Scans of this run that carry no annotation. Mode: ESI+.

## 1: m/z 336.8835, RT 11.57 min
mz,intensity
143.9915,53
178.0522,68
191.0843,59
197.0787,81
207.0328,49
224.9128,63
250.0020,50
253.0388,52
255.7186,48
258.0419,50
260.0934,64
261.9599,52
261.9856,47
265.0164,57
269.1467,62
272.9145,47
275.1033,52
284.7139,56
285.0864,53
291.8916,48
295.9175,57
299.9062,46
304.0416,47
306.8808,46
308.0523,66
308.9109,46
312.9279,100
317.2072,47
317.9372,49
317.9975,48
321.1148,71
327.4059,46
329.8570,52
334.0377,44

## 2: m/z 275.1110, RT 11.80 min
mz,intensity
112.0375,29
129.0510,30
133.0297,28
134.9456,40
137.0665,49
141.0337,28
162.9371,52
168.9848,31
169.0288,40
174.0786,31
180.9590,58
183.1047,35
192.9468,37
195.9134,47
198.9569,100
212.0611,37
214.1248,35
214.1510,42
217.9505,34
226.0651,46
227.0168,29
228.9502,32
231.0824,31
234.9528,60
238.9221,41
238.9529,30
244.9126,36
252.9089,28
254.9242,29
256.9823,32
260.1606,35
267.0887,35
272.8781,37
272.9274,28
273.1015,34
273.1541,32

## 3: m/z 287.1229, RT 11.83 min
mz,intensity
61.9680,39
133.8981,41
141.0195,62
142.9910,35
147.1051,43
153.0435,42
161.9437,41
167.9834,36
171.1189,39
174.0183,44
174.9902,37
184.9672,38
196.0666,35
198.9337,40
223.9504,38
224.0397,49
224.1379,38
225.0916,34
231.0492,40
235.0439,51
236.0936,45
238.0439,51
238.1606,34
241.1229,100
244.2317,35
258.9240,42
261.9178,39
264.8965,34
269.0715,38
269.1139,34
274.9712,46
275.0636,45
278.0927,42

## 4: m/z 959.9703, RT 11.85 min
mz,intensity
267.9765,45
505.2485,13
523.0620,31
638.6726,6
671.3467,31
766.0372,22
776.5905,12
799.1721,59
802.7681,29
809.3619,26
813.1112,34
829.7577,30
851.6254,31
874.6417,38
876.0654,49
893.7097,40
917.2601,33
959.9664,100

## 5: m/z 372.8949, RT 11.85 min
mz,intensity
66.9170,15
154.0142,16
158.0328,18
159.0167,16
180.9504,16
182.8948,20
186.9915,16
215.1794,21
216.9652,17
221.0732,21
226.0889,17
231.0944,15
240.0637,15
242.1168,18
263.0840,22
265.9460,18
270.9305,15
273.0259,16
291.0596,18
298.0348,17
299.0759,15
300.8977,15
303.9268,19
311.0536,17
315.1809,15
319.8549,18
330.3733,15
336.8754,17
346.8632,19
348.9439,18
349.2076,23
354.3992,18
354.8815,100
358.9581,18
371.0726,18
372.8983,40

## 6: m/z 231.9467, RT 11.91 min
mz,intensity
70.9314,38
98.0469,33
123.0751,34
124.9773,100
130.0698,45
133.0162,45
133.0850,54
133.9834,53
136.9992,55
144.0298,45
144.9404,39
150.0647,37
150.9869,39
152.9568,55
152.9848,33
153.0635,35
156.9850,42
160.1222,35
162.9730,32
164.0765,39
168.0069,39
168.9257,69
168.9826,36
176.0389,46
180.9000,35
185.0123,34
186.9919,40
194.9076,38
198.9294,71
206.9357,42
212.9252,42
213.9187,81
216.9422,81
219.0413,46
227.9649,47
230.1136,34

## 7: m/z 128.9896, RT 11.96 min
mz,intensity
111.0863,100
112.1156,74
117.1029,55
118.9304,63

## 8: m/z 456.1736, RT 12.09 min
mz,intensity
124.0364,27
187.0842,31
193.0021,27
207.0184,24
217.1031,33
238.8823,35
249.1223,25
270.0902,25
274.0291,23
276.1200,27
276.1530,31
279.1881,33
287.0976,24
297.1570,28
301.9337,23
305.9792,31
312.1421,24
320.9508,24
327.9673,33
351.0795,25
368.9578,31
369.0685,25
369.3743,34
379.8226,38
381.1414,31
390.0751,37
392.8881,25
395.8932,29
396.8353,24
404.0333,40
422.3500,24
429.3379,25
438.6790,31
442.9415,24
445.1413,25
456.1733,100

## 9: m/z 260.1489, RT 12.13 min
mz,intensity
126.0487,49
135.0071,69
136.9758,48
163.0870,65
163.9617,70
165.0252,55
167.9217,55
168.0583,45
170.9369,57
171.1216,47
174.9692,53
175.9675,45
176.0996,57
189.0229,48
196.0611,44
198.9318,96
200.8877,70
203.9060,58
204.0452,48
214.9492,49
216.0526,63
216.1402,52
220.0104,47
226.9245,64
234.9516,83
234.9922,48
236.9470,45
237.0750,57
243.1547,80
244.0423,48
244.9357,100
250.0868,57
250.9995,45
252.9375,56
255.1624,48

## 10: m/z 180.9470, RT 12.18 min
mz,intensity
77.9636,17
84.9631,23
97.9720,29
97.9857,27
102.9743,17
113.9631,23
119.0452,24
120.0757,19
122.0711,18
122.9977,26
134.9399,26
137.0875,32
141.9526,53
143.0695,26
144.0391,32
145.8993,36
146.0651,16
146.9556,17
146.9845,23
150.0532,100
150.0864,22
151.0087,18
151.0599,28
152.9452,28
152.9649,20
159.0343,24
159.9768,21
161.9944,24
162.0652,22
162.0956,19
164.0686,19
164.9700,24
165.1171,31
174.9665,18
176.0175,26
178.0627,24

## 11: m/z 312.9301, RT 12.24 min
mz,intensity
121.0823,17
136.9293,16
140.0484,20
146.8954,24
148.1295,16
168.0634,32
179.0593,16
193.8151,18
199.1020,21
222.9380,27
232.0599,21
235.0104,16
251.9044,20
253.0355,19
254.8671,18
258.9005,30
258.9529,16
258.9945,16
260.0548,19
260.9010,31
263.0551,17
269.9399,19
272.0479,20
273.9008,18
276.9066,75
277.8607,22
278.9024,18
282.0727,19
290.9004,40
294.9158,100
299.9020,21
306.0766,16
307.9022,21
310.8751,21
311.1627,17
312.9289,38

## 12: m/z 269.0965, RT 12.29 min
mz,intensity
94.0732,24
108.1342,23
110.0762,26
112.9740,24
113.0395,24
116.9349,34
132.0477,24
136.0619,29
137.0468,100
147.0568,24
152.9870,25
158.0269,35
168.1175,30
172.0331,33
198.1911,27
202.9502,29
213.2296,24
219.0645,28
219.9749,25
222.9220,32
224.9245,25
227.0588,31
230.9230,25
234.9402,24
234.9859,24
236.9591,28
239.9436,29
244.1229,24
248.8932,28
256.0619,25
257.9395,33
258.8760,26
262.9421,27
265.9104,28
266.9393,32
267.1047,24

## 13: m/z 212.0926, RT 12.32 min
mz,intensity
97.9503,21
104.9595,18
106.9644,34
111.0086,20
115.9671,18
117.9650,20
120.9597,18
124.9749,41
127.0574,19
130.8781,18
132.9563,17
133.9798,100
134.0016,20
134.0292,18
134.0914,18
137.0455,18
140.9912,17
142.9836,54
146.0674,21
149.0480,21
152.0391,21
159.0368,19
163.9616,23
165.0378,19
169.1115,21
172.9696,34
173.9684,29
182.9433,18
182.9997,19
184.0233,18
184.9632,22
187.9472,24
190.9495,23
191.0374,20
192.0612,21
194.0836,20

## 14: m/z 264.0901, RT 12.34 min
mz,intensity
61.9946,44
129.0216,49
141.0147,53
150.0449,40
152.9549,48
160.0715,35
175.0374,34
182.9378,40
183.0829,42
184.9767,40
192.0556,48
193.9755,40
198.9283,56
199.0506,38
199.0794,35
200.1244,40
200.9297,35
208.9280,34
216.9381,36
218.0943,51
218.9406,38
218.9996,42
220.1370,33
224.9721,37
228.9231,38
231.0188,33
234.9497,52
240.9302,49
241.3038,35
242.0828,41
243.0614,39
244.9376,100
245.9395,39
262.1277,50
262.1559,32

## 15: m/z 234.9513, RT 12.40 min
mz,intensity
68.0686,15
91.0545,17
98.9882,16
99.9778,20
102.9754,17
107.0473,16
110.0862,18
128.0793,17
142.0723,17
146.0579,17
150.0548,17
161.0820,26
164.9613,17
165.9127,16
170.9655,30
175.0638,16
180.9154,18
184.9498,19
187.0161,17
189.0365,16
194.0310,17
198.9307,55
200.9440,15
201.1526,19
204.9664,17
212.9365,17
213.9212,18
214.9154,16
216.9387,63
216.9653,15
224.0606,18
231.9417,17
232.9269,27
234.9489,100

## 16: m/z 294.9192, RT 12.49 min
mz,intensity
117.9089,61
124.0165,71
127.0665,65
134.9147,75
136.0581,61
151.0356,64
158.0229,59
158.0554,65
159.8403,74
164.9179,62
181.7807,70
200.0852,100
201.9883,77
206.7610,68
209.1381,68
210.2409,77
211.0106,81
215.9532,64
216.9449,65
217.9301,77
229.1551,74
237.0603,67
247.0021,67
249.2196,65
251.9171,80
252.0591,78
254.0297,70
255.0321,93
258.8889,62
259.1193,85
262.0885,62
262.9584,71
269.9333,75
271.0419,62
275.1230,81
277.9137,61

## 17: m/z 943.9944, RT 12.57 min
mz,intensity
111.1219,4
273.1051,10
281.1586,13
353.1057,13
424.2198,20
429.1396,12
595.0866,7
665.1434,19
689.7570,9
697.0665,5
714.3180,6
718.8264,14
727.3172,14
734.6879,7
734.7957,7
752.8924,7
763.4594,10
771.9494,7
782.9437,11
809.3914,11
813.7816,15
814.8483,21
825.8971,17
835.9622,12
840.6600,12
928.5333,5
929.9274,13
940.0082,8
942.3018,8
943.9863,100

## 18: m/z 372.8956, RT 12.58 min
mz,intensity
127.0854,24
136.0618,21
171.0722,20
173.1016,16
181.0550,17
185.0121,24
190.0112,20
232.0812,18
237.0757,19
240.0240,18
244.1014,20
250.0963,16
257.0750,17
274.9286,20
279.9263,26
281.1553,23
286.3133,17
289.0856,19
300.0432,21
309.9329,22
310.0204,19
316.1175,19
321.1078,18
321.8564,18
326.0724,26
328.0827,18
328.9657,19
329.1244,24
336.8746,30
337.9267,20
353.1841,19
354.1265,19
354.8852,100
360.9241,21
371.1689,25
372.8949,49

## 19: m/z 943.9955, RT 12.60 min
mz,intensity
144.9305,15
257.0619,20
342.1245,22
357.1220,22
368.7665,3
391.1751,22
536.1215,3
616.7780,18
632.9068,13
650.2574,21
664.1634,11
669.1125,13
672.0579,11
675.9657,23
695.3604,10
722.7651,14
725.1031,14
743.0266,17
755.7530,11
756.0482,10
756.2943,22
757.3774,12
764.1727,22
764.6840,11
782.5532,14
797.6158,22
803.9066,12
821.9235,25
833.4677,19
845.1791,26
848.2110,6
857.1586,18
886.0164,17
909.9217,19
942.3005,14
943.9962,100

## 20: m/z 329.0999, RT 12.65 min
mz,intensity
132.0456,49
152.0614,49
178.0735,48
193.0327,51
194.0341,49
210.0566,45
213.1631,49
224.0549,54
225.0441,48
228.0369,57
240.9183,43
246.9461,47
252.0506,100
252.9488,43
255.9127,53
265.0878,49
266.0048,63
269.0710,61
269.1012,54
269.8976,53
276.9204,41
277.0693,40
282.0730,50
282.9018,52
294.0609,83
298.0937,46
299.0592,48
299.8954,43
299.9195,46
301.9443,42
303.9828,42
306.9124,50
306.9577,48
311.0156,46
319.3963,47
327.2298,56

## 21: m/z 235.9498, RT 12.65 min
mz,intensity
113.8572,50
121.9900,61
134.0386,55
137.0551,52
138.9706,70
143.0363,51
145.0481,59
152.9577,61
155.1468,64
177.8958,49
178.9236,53
180.9171,56
182.0866,52
182.9355,49
184.9689,86
186.9320,52
187.9393,57
188.0511,69
195.0352,55
195.9082,53
196.9240,50
198.9309,49
200.9217,55
210.9451,55
210.9682,66
211.0000,53
211.1185,51
212.9615,51
214.0408,75
216.9336,100
218.9368,64
222.0266,64
226.0834,51
227.0471,68
227.0891,61
234.1610,64

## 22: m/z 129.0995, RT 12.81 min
mz,intensity
48.4027,79
59.3862,33
70.8811,100
87.4610,65
110.0118,81
116.9242,65

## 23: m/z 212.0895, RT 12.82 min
mz,intensity
106.0662,13
106.9635,17
115.9722,30
116.9672,16
118.9258,14
124.9744,33
125.9822,22
126.0598,12
128.9133,13
133.9788,100
134.9786,13
135.1064,14
142.9833,13
143.9885,14
144.0414,12
145.9533,16
148.0786,12
153.0140,14
153.9994,13
154.9556,12
154.9822,16
155.9550,13
160.0791,14
162.0576,13
163.9617,25
168.9357,16
172.0200,16
172.9674,22
175.0059,13
180.9290,14
194.9489,22
195.0794,12
195.1432,12
195.9106,12
196.9194,14
207.0755,12

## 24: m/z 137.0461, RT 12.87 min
mz,intensity
61.0556,8
79.0258,10
107.0308,29
108.9940,26
112.0375,18
115.9665,31
116.9304,27
117.1026,20
119.0357,39
124.9714,39
126.9700,47
133.9795,36
134.9399,100
134.9770,43
137.0463,65

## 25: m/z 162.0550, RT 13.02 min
mz,intensity
88.9588,34
97.9574,30
106.9672,29
108.9962,28
109.0647,32
112.0019,29
113.1157,30
114.0120,27
115.9685,46
118.9368,18
124.9738,100
131.0987,32
133.0872,33
133.9771,69
134.9412,27
134.9656,22
141.9586,31
142.9863,33
143.0077,41
143.1647,11
143.9843,30
144.0153,28
152.0049,37
152.9527,36
160.0743,21
162.0527,29

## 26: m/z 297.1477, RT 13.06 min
mz,intensity
98.9941,63
126.0107,68
131.0807,48
135.9468,51
136.0738,51
137.0642,62
148.1077,59
149.0554,52
152.9796,41
160.0390,41
164.0585,49
165.0047,47
166.0818,43
170.0179,44
190.0247,58
192.0695,42
192.1026,45
205.0006,67
210.1083,60
225.1781,56
229.0618,47
231.0402,53
231.0644,49
234.0177,43
235.9014,57
236.9011,52
237.1368,41
238.0993,44
247.9875,43
253.3108,42
265.1135,62
268.9020,53
288.1733,65
289.0922,57
295.1517,100
295.2269,44

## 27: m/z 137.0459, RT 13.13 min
mz,intensity
105.0690,28
106.9936,30
107.9047,13
115.9713,33
124.9750,46
127.9014,14
129.9990,41
133.9746,90
134.0728,23
134.9469,30
134.9814,38
137.0495,100

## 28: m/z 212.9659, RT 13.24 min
mz,intensity
88.9569,16
93.0597,13
97.9562,13
98.0369,10
106.9647,14
110.0387,10
115.9698,10
121.0320,12
124.9729,13
125.0617,10
125.9706,11
133.9779,100
135.9862,16
136.0697,13
137.0712,12
139.1604,10
141.0149,11
142.9851,16
151.9950,14
154.0168,13
154.9530,14
155.0302,14
159.0870,10
163.0151,11
163.9645,13
164.9639,11
167.0133,10
170.0075,16
170.9707,12
172.0358,11
172.9681,13
172.9916,11
174.9818,13
178.9447,10
196.0583,10
205.9698,15

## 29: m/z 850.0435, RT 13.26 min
mz,intensity
254.7462,7
298.0726,23
323.0128,20
401.7220,6
418.0982,24
515.2512,38
541.1238,21
562.4924,6
611.8644,27
625.3607,39
697.9214,38
707.7581,49
721.9563,24
722.0169,22
722.3749,16
723.5191,24
723.6528,16
724.1236,19
724.5517,8
727.0534,30
734.2234,13
749.6539,42
750.1876,31
757.1366,43
759.9734,35
764.6620,31
774.9898,35
786.8254,31
807.9741,100
808.6776,21
809.0395,24
818.8252,30
826.7648,36

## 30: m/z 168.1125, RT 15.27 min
mz,intensity
59.0663,23
61.8976,26
88.9362,25
97.0843,24
98.1038,22
98.9505,31
107.0226,26
116.9285,19
119.9471,26
122.0697,29
123.0418,22
125.0393,32
125.0727,22
125.9883,23
126.0709,22
130.0105,26
135.0625,27
137.0525,26
138.0645,68
139.0735,20
141.1116,25
144.0080,19
145.0934,26
147.0206,22
147.0496,31
148.0955,27
149.0407,27
149.0698,23
151.0839,28
152.9869,20
153.1007,31
159.0267,29
159.0869,23
163.0463,22
164.1017,28
168.1136,100

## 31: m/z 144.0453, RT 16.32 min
mz,intensity
63.0354,38
93.9248,33
99.0139,20
103.9541,100
105.9556,26
116.0464,22
128.0591,25
131.9540,25

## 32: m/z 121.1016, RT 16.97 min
mz,intensity
91.0546,32
93.0654,35
103.9533,36
121.1006,100

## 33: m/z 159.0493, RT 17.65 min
mz,intensity
52.9076,84
91.1002,70
98.9744,65
102.0463,86
106.9919,84
107.0088,77
107.0515,96
111.0653,72
117.0146,63
118.9802,98
120.0889,63
122.0932,63
128.9744,84
129.0580,88
131.9930,74
132.0410,51
133.0459,86
135.0317,100
135.9724,75
138.0414,98
140.8686,84
141.9800,60
146.0391,91
148.0787,51
153.0117,58
159.0500,95

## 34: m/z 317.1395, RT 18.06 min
mz,intensity
121.0671,43
136.0139,41
137.0615,42
141.0998,44
150.1034,45
156.0493,43
161.0239,47
164.0380,49
182.0595,47
195.0238,42
206.0695,40
207.0955,41
221.0910,42
226.1099,47
227.1815,41
233.0391,47
233.1272,40
234.0541,42
235.0834,50
256.2114,47
257.0970,42
263.1485,49
264.7022,41
265.1198,41
271.0916,41
271.1618,56
272.0870,40
277.1284,45
277.2542,41
278.1137,53
297.1283,100
311.8362,50
315.1357,62
315.1582,62
315.1877,59

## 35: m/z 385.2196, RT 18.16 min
mz,intensity
107.0514,74
109.0293,42
116.0664,77
138.0553,50
141.0691,43
176.0729,49
177.0611,42
218.9909,43
225.1273,44
228.0666,47
236.0876,62
240.0779,43
251.0466,43
253.1442,54
265.1328,43
266.1161,44
267.0529,45
270.1488,45
278.1058,44
282.0792,44
284.1536,43
303.1728,43
306.0660,43
308.1847,58
311.1940,55
322.1798,52
341.1675,49
345.0917,43
354.1410,50
364.7073,44
365.2012,44
366.0262,50
366.2298,47
381.1062,50
383.2042,100
383.2666,71

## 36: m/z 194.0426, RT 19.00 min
mz,intensity
102.0563,38
107.0463,30
107.0619,36
115.1336,40
118.0320,37
121.0679,36
128.0479,41
131.0761,31
134.9725,39
137.0657,43
145.0264,31
145.0671,31
150.0743,33
152.0514,31
153.0461,32
157.0720,38
158.0229,36
163.0205,34
163.0794,41
167.0841,42
173.0596,36
174.9665,30
175.0507,31
175.1081,34
177.0537,100
178.0441,29
180.9907,33
182.0301,39
182.1293,48
184.0855,44
185.0986,46
189.0584,35
194.0422,32

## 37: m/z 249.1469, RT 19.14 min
mz,intensity
91.0525,30
95.0910,33
98.1019,30
119.0844,38
125.1061,30
132.0660,35
135.0834,29
146.0939,33
147.1120,58
148.1173,50
150.0866,37
161.0619,29
175.1093,42
176.1151,34
189.0994,36
190.0878,28
192.0502,33
192.0860,32
193.1243,59
195.0850,28
195.1322,28
203.0777,34
210.9870,28
211.1335,38
219.0763,33
219.1617,35
227.1187,28
229.1415,100
230.1423,47
231.0250,30
231.1157,34
231.1399,28
233.1121,29
235.0774,35
240.0977,30
247.1302,36

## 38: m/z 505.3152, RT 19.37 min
mz,intensity
109.9760,64
142.9124,60
185.1254,66
187.1465,100
189.1512,55
197.0436,75
202.1350,55
213.1453,57
217.1233,56
255.1748,56
281.0481,56
295.0113,56
295.1479,73
297.7224,59
343.1366,58
351.1760,80
353.0901,58
355.1331,83
386.2237,67
387.0660,87
393.1177,56
393.4593,59
405.7052,60
422.1697,62
473.2816,66
475.7245,61
483.5325,68
487.2797,90
488.3020,58
498.7173,59
499.9125,56
502.8020,67
503.2816,93
503.2937,69
503.3518,65
505.3153,66

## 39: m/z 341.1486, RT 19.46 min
mz,intensity
89.9253,18
149.1404,22
152.0645,21
160.9433,22
174.1272,20
175.0718,21
176.0730,21
185.0390,23
191.0952,21
201.0229,20
202.1607,19
203.0664,22
205.1231,18
225.0916,19
242.1665,22
253.0861,23
271.9265,24
277.1717,19
279.1166,22
285.2744,19
291.1277,20
295.2064,21
302.0822,19
310.1042,29
314.1547,19
317.6542,21
318.1073,20
318.1534,20
323.1873,19
326.1369,23
334.1431,19
338.2556,23
339.1241,23
339.1699,30
339.2372,24
341.1480,100

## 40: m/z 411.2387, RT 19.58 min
mz,intensity
105.0670,87
131.0850,53
151.0817,48
161.0338,70
169.0984,48
177.1283,53
183.1179,51
184.0528,54
184.1418,54
196.9443,53
202.1038,61
209.0514,51
218.1117,59
220.0306,59
222.0853,47
224.0483,62
236.1331,52
237.1609,49
241.0905,60
271.2248,47
289.1204,49
325.1101,49
331.1287,56
333.0510,48
354.2579,72
354.8781,59
359.0896,52
372.2545,62
373.0763,50
384.2369,62
388.9049,54
391.2556,48
394.1582,56
408.2465,100
409.1597,48
409.2070,51

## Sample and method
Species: Mus musculus
Acquired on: maXis
This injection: material: feces
Title: Autism MIA mouse model 20140808
Keywords: proteomics
